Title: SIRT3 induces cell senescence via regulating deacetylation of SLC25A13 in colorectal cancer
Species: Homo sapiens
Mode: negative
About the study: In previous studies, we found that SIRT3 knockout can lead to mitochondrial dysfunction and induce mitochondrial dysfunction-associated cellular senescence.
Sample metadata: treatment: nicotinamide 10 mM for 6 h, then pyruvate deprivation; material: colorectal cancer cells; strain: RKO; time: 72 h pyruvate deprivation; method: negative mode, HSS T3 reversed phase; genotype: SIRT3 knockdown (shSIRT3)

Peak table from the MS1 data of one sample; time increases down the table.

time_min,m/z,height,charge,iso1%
3.41,461.0635,3.9e5,-,-
3.41,352.4944,2.8e5,-,-
3.41,478.0534,2.0e5,-,-
3.41,840.0563,1.6e5,-,-
3.43,121.0276,1.5e6,-,-
3.43,424.1346,9.0e5,1,22
3.43,248.0528,6.9e5,1,13
3.43,523.0510,5.0e5,-,-
3.43,324.9879,4.4e5,-,-
3.43,315.9668,4.3e5,-,-
3.43,370.9929,3.8e5,-,-
3.43,366.9985,3.8e5,-,-
3.43,526.0597,2.0e5,-,-
3.43,236.9285,1.7e5,-,-
3.43,347.9776,1.5e5,-,-
3.44,374.1190,1.0e6,1,17
3.44,88.0385,7.6e5,-,-
3.44,524.0582,5.3e5,-,-
3.44,196.0599,3.5e5,-,-
3.44,275.9801,2.4e5,-,-
3.44,96.8357,1.9e5,-,-
3.44,324.0005,1.9e5,-,-
3.46,424.5667,6.8e5,-,-
3.49,132.8660,1.6e6,-,-
3.49,173.1166,1.7e5,-,-
3.49,229.9744,1.5e5,-,-
3.53,121.0276,1.7e6,-,-
3.53,217.8642,1.9e5,-,-
3.54,112.9837,1.9e6,-,-
3.54,96.9677,1.8e6,-,-
3.54,90.9317,4.3e5,-,-
3.54,207.8352,2.5e5,-,-
3.54,640.0767,1.8e5,-,-
3.56,118.8979,2.4e5,-,-
3.56,242.9384,1.8e5,-,-
3.58,205.8382,2.4e5,-,-
3.58,310.8631,2.0e5,-,-
3.59,451.0223,2.4e5,-,-
3.59,169.0602,1.5e5,-,-
3.61,112.9837,2.1e6,-,-
3.61,395.0685,1.7e5,-,-
3.63,96.9677,1.9e6,-,-
3.63,363.0334,5.4e5,-,-
3.63,305.8596,2.0e5,-,-
3.63,90.9904,1.8e5,-,-
3.63,253.0916,1.6e5,-,-
3.63,215.1275,1.6e5,-,-
3.64,174.9544,7.7e5,-,-
3.64,205.9343,2.8e5,-,-
3.64,160.8910,1.8e5,-,-
3.66,121.0276,1.6e6,-,-
3.66,422.0859,8.2e5,1,20
3.66,697.9660,1.5e5,-,-
3.68,339.8370,2.0e5,-,-
3.68,243.1863,1.6e5,-,-
3.69,103.9183,1.3e6,-,-
3.69,203.0481,3.6e5,-,-
3.69,340.8533,1.5e5,-,-
3.69,406.9023,1.5e5,-,-
3.71,103.0382,7.2e5,-,-
3.71,125.0225,2.4e5,-,-
3.72,309.8552,2.6e5,-,-
3.72,164.0336,2.1e5,-,-
3.72,320.8629,1.9e5,-,-
3.72,535.9138,1.8e5,-,-
3.74,455.9703,2.2e5,-,-
3.76,369.9225,6.9e5,1,19
3.76,322.0701,1.6e5,-,-
3.77,665.0615,6.8e5,-,-
3.77,742.0653,3.3e5,-,-
3.79,458.9049,1.8e5,-,-
3.81,330.0595,2.9e5,-,-
3.81,667.0614,2.3e5,1,61
3.82,121.0276,1.9e6,-,-
3.82,101.0225,1.9e6,-,-
3.82,91.0018,1.3e6,-,-
3.82,129.0175,9.8e5,-,-
3.82,131.0331,9.8e5,-,-
3.82,147.0645,5.2e5,-,-
3.82,96.8357,2.4e5,-,-
3.84,664.0538,2.6e5,-,-
3.84,338.0652,2.0e5,-,-
3.86,132.8660,2.0e6,-,-
3.86,613.1379,5.3e5,-,-
3.86,666.0636,2.2e5,-,-
3.87,633.1242,2.4e5,-,-
3.87,368.9326,1.9e5,-,-
3.89,533.9124,5.1e5,-,-
3.89,379.9513,3.5e5,-,-
3.89,209.9175,3.0e5,-,-
3.89,425.0685,2.9e5,-,-
3.89,519.8891,1.7e5,-,-
3.90,148.0611,2.6e5,-,-
3.90,172.0962,1.9e5,-,-
3.90,359.9878,1.8e5,-,-
3.90,138.0542,1.5e5,-,-
3.92,403.9022,1.0e6,-,-
3.92,124.0385,5.2e5,-,-
3.92,440.9622,2.6e5,-,-
3.92,243.0407,2.3e5,-,-
